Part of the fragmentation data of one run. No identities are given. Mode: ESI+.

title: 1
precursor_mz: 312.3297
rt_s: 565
peaks:
  - {mass_to_charge: 312.330, y: 100}
  - {mass_to_charge: 242.288, y: 2}
  - {mass_to_charge: 88.076, y: 18}

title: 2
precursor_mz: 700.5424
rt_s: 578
peaks:
  - {mass_to_charge: 698.963, y: 7}
  - {mass_to_charge: 698.470, y: 5}
  - {mass_to_charge: 682.528, y: 8}
  - {mass_to_charge: 521.481, y: 5}
  - {mass_to_charge: 520.479, y: 20}
  - {mass_to_charge: 504.479, y: 5}
  - {mass_to_charge: 503.472, y: 8}
  - {mass_to_charge: 502.463, y: 19}
  - {mass_to_charge: 490.466, y: 6}
  - {mass_to_charge: 384.323, y: 4}
  - {mass_to_charge: 341.292, y: 3}
  - {mass_to_charge: 340.287, y: 14}
  - {mass_to_charge: 322.277, y: 5}
  - {mass_to_charge: 294.283, y: 14}
  - {mass_to_charge: 277.273, y: 27}
  - {mass_to_charge: 276.271, y: 100}
  - {mass_to_charge: 262.256, y: 4}
  - {mass_to_charge: 260.247, y: 3}
  - {mass_to_charge: 259.244, y: 13}
  - {mass_to_charge: 248.245, y: 3}
  - {mass_to_charge: 245.231, y: 3}
  - {mass_to_charge: 244.229, y: 16}
  - {mass_to_charge: 184.076, y: 4}
  - {mass_to_charge: 119.088, y: 4}
  - {mass_to_charge: 97.102, y: 4}

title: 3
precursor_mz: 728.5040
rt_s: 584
peaks:
  - {mass_to_charge: 728.503, y: 100}
  - {mass_to_charge: 589.498, y: 6}
  - {mass_to_charge: 447.294, y: 4}
  - {mass_to_charge: 184.077, y: 10}

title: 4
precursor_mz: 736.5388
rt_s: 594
peaks:
  - {mass_to_charge: 736.540, y: 100}
  - {mass_to_charge: 574.495, y: 1}
  - {mass_to_charge: 184.074, y: 2}
  - {mass_to_charge: 175.135, y: 2}

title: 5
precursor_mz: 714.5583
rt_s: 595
peaks:
  - {mass_to_charge: 697.555, y: 7}
  - {mass_to_charge: 696.548, y: 9}
  - {mass_to_charge: 576.516, y: 3}
  - {mass_to_charge: 575.504, y: 8}
  - {mass_to_charge: 571.474, y: 6}
  - {mass_to_charge: 535.495, y: 8}
  - {mass_to_charge: 534.495, y: 25}
  - {mass_to_charge: 519.501, y: 8}
  - {mass_to_charge: 518.495, y: 9}
  - {mass_to_charge: 517.487, y: 17}
  - {mass_to_charge: 516.482, y: 40}
  - {mass_to_charge: 504.480, y: 5}
  - {mass_to_charge: 369.325, y: 3}
  - {mass_to_charge: 368.320, y: 9}
  - {mass_to_charge: 355.304, y: 3}
  - {mass_to_charge: 354.303, y: 15}
  - {mass_to_charge: 338.315, y: 5}
  - {mass_to_charge: 324.292, y: 5}
  - {mass_to_charge: 296.258, y: 4}
  - {mass_to_charge: 295.282, y: 4}
  - {mass_to_charge: 294.282, y: 13}
  - {mass_to_charge: 280.267, y: 6}
  - {mass_to_charge: 277.273, y: 21}
  - {mass_to_charge: 276.271, y: 100}
  - {mass_to_charge: 272.259, y: 10}
  - {mass_to_charge: 263.257, y: 12}
  - {mass_to_charge: 262.255, y: 57}
  - {mass_to_charge: 259.245, y: 17}
  - {mass_to_charge: 258.245, y: 20}
  - {mass_to_charge: 247.243, y: 4}
  - {mass_to_charge: 245.229, y: 6}
  - {mass_to_charge: 233.226, y: 3}
  - {mass_to_charge: 147.115, y: 5}
  - {mass_to_charge: 135.112, y: 4}
  - {mass_to_charge: 109.102, y: 3}
  - {mass_to_charge: 105.070, y: 3}

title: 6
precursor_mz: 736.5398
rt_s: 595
peaks:
  - {mass_to_charge: 736.541, y: 100}
  - {mass_to_charge: 233.173, y: 3}
  - {mass_to_charge: 184.074, y: 11}
  - {mass_to_charge: 175.131, y: 3}
  - {mass_to_charge: 164.012, y: 4}
  - {mass_to_charge: 117.090, y: 5}
  - {mass_to_charge: 108.090, y: 3}

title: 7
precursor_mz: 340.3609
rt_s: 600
peaks:
  - {mass_to_charge: 340.361, y: 100}
  - {mass_to_charge: 338.344, y: 1}
  - {mass_to_charge: 88.076, y: 11}
  - {mass_to_charge: 85.101, y: 1}

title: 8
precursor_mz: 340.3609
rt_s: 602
peaks:
  - {mass_to_charge: 340.359, y: 100}
  - {mass_to_charge: 338.344, y: 25}
  - {mass_to_charge: 88.077, y: 13}

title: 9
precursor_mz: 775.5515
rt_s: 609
peaks:
  - {mass_to_charge: 773.595, y: 9}
  - {mass_to_charge: 772.579, y: 9}
  - {mass_to_charge: 737.507, y: 6}
  - {mass_to_charge: 679.464, y: 8}
  - {mass_to_charge: 631.578, y: 7}
  - {mass_to_charge: 621.426, y: 8}
  - {mass_to_charge: 530.490, y: 6}
  - {mass_to_charge: 505.339, y: 14}
  - {mass_to_charge: 447.287, y: 7}
  - {mass_to_charge: 389.256, y: 5}
  - {mass_to_charge: 277.269, y: 6}
  - {mass_to_charge: 186.125, y: 6}
  - {mass_to_charge: 184.074, y: 100}
  - {mass_to_charge: 175.133, y: 11}
  - {mass_to_charge: 157.105, y: 5}
  - {mass_to_charge: 117.090, y: 9}
  - {mass_to_charge: 115.075, y: 6}

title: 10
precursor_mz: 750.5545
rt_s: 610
peaks:
  - {mass_to_charge: 750.554, y: 100}

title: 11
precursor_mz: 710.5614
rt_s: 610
peaks:
  - {mass_to_charge: 710.563, y: 9}
  - {mass_to_charge: 549.515, y: 3}
  - {mass_to_charge: 548.507, y: 4}
  - {mass_to_charge: 533.519, y: 4}
  - {mass_to_charge: 532.510, y: 10}
  - {mass_to_charge: 531.503, y: 11}
  - {mass_to_charge: 530.499, y: 25}
  - {mass_to_charge: 518.502, y: 2}
  - {mass_to_charge: 368.319, y: 13}
  - {mass_to_charge: 350.310, y: 4}
  - {mass_to_charge: 338.308, y: 3}
  - {mass_to_charge: 294.282, y: 12}
  - {mass_to_charge: 278.271, y: 2}
  - {mass_to_charge: 277.274, y: 18}
  - {mass_to_charge: 276.271, y: 100}
  - {mass_to_charge: 272.260, y: 12}
  - {mass_to_charge: 260.241, y: 4}
  - {mass_to_charge: 259.243, y: 14}
  - {mass_to_charge: 247.245, y: 4}
  - {mass_to_charge: 147.118, y: 3}
  - {mass_to_charge: 96.082, y: 2}

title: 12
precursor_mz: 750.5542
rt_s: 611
peaks:
  - {mass_to_charge: 750.555, y: 100}
  - {mass_to_charge: 496.326, y: 1}

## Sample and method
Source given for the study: food metagenome
MS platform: maXis
Preparation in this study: Standard ethanol extraction of food; C18 reversed-phase UHPLC, Bruker maXis Impact, positive polarity LC-MS/MS.
Material: Mushrooms_stuffed
Method: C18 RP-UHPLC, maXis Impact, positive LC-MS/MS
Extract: ethanol
Dataset: GFOP - Food - Plate13 complex
